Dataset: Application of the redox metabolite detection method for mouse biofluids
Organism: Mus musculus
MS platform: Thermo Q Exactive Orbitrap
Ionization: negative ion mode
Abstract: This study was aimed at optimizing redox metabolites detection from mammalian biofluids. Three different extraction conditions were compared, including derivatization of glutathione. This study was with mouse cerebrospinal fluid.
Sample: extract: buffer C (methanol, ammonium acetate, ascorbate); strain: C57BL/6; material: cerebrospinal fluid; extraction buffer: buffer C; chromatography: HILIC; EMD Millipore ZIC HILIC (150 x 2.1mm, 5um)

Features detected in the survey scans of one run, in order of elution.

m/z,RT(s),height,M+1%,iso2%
208.935,516,2.2e4,-,-
119.035,517,2.5e5,-,-
128.997,517,7.0e4,-,-
141.017,517,4.7e4,-,-
330.081,517,3.7e4,-,-
183.103,517,3.6e4,-,-
277.057,517,3.5e4,-,-
134.047,517,2.8e4,-,-
192.973,517,2.5e4,-,-
108.046,517,2.4e4,-,-
211.001,517,2.3e4,-,-
255.019,517,2.2e4,-,-
265.164,517,2.0e4,-,-
333.064,518,3.3e4,-,-
249.025,519,5.0e4,-,-
153.017,519,4.2e4,-,-
220.147,519,3.4e4,-,-
335.062,519,2.8e4,-,-
127.040,519,2.7e4,-,-
117.056,519,2.3e4,-,-
247.046,519,2.1e4,-,-
347.026,520,1.5e5,19,-
244.023,520,3.9e4,-,-
431.105,520,2.4e4,-,-
500.126,520,2.1e4,-,-
254.015,520,1.8e5,-,-
323.079,520,1.3e5,17,-
283.030,520,1.2e5,-,-
96.977,520,1.2e5,-,-
401.058,520,1.1e5,17,-
378.073,520,1.0e5,-,-
380.048,520,9.4e4,-,-
366.110,520,8.6e4,-,-
134.048,520,6.3e4,-,-
188.020,520,5.2e4,-,-
125.900,520,4.6e4,-,-
317.049,520,4.0e4,-,-
131.024,520,3.6e4,-,-
435.079,520,3.4e4,-,-
227.008,520,3.3e4,-,-
293.051,520,3.0e4,-,-
475.058,520,2.7e4,-,-
390.982,520,2.6e4,-,-
361.008,520,2.5e4,-,-
227.015,520,2.3e4,-,-
173.046,520,2.2e4,-,-
219.034,520,2.2e4,-,-
92.026,520,2.1e4,-,-
299.045,520,2.1e4,-,-
372.972,520,2.0e4,-,-
354.068,520,2.0e4,-,-
282.033,521,2.4e4,-,-
375.078,521,2.1e4,-,-
461.131,522,8.2e4,27,-
353.074,522,5.7e4,-,-
159.066,522,3.7e4,-,-
203.020,522,3.5e4,-,-
155.072,522,3.2e4,-,-
196.055,522,3.0e4,-,-
213.143,522,2.4e4,-,-
211.134,522,2.1e4,-,-
310.078,522,2.0e4,-,-
380.074,523,4.9e4,21,-
361.039,523,3.0e4,-,-
483.112,523,2.6e4,-,-
118.051,523,2.1e5,-,-
187.022,523,6.0e4,-,-
90.028,523,5.9e4,-,-
205.053,523,4.2e4,-,-
366.058,523,2.4e4,-,-
298.115,523,2.1e4,-,-
352.094,524,1.1e5,-,-
322.083,524,2.7e4,-,-
83.014,525,2.0e5,-,-
363.038,525,1.4e5,-,-
357.068,525,1.2e5,13,-
172.958,525,1.2e5,-,-
380.064,525,1.1e5,-,-
351.074,525,8.9e4,18,-
397.080,525,8.4e4,18,-
123.062,525,8.1e4,-,-
334.047,525,6.9e4,-,-
339.074,525,6.6e4,-,-
213.002,525,6.2e4,-,-
378.086,525,5.9e4,-,-
269.014,525,5.4e4,-,-
149.046,525,5.1e4,-,-
311.062,525,5.0e4,-,-
396.096,525,4.9e4,-,-
368.109,525,4.8e4,-,-
394.081,525,3.9e4,-,-
362.042,525,3.8e4,-,-
302.052,525,3.7e4,-,-
86.025,525,3.5e4,-,-
350.079,525,2.9e4,-,-
631.178,525,2.7e4,-,-
155.066,525,2.7e4,-,-
292.068,525,2.5e4,-,-
130.051,525,2.5e4,-,-
230.998,525,2.2e4,-,-
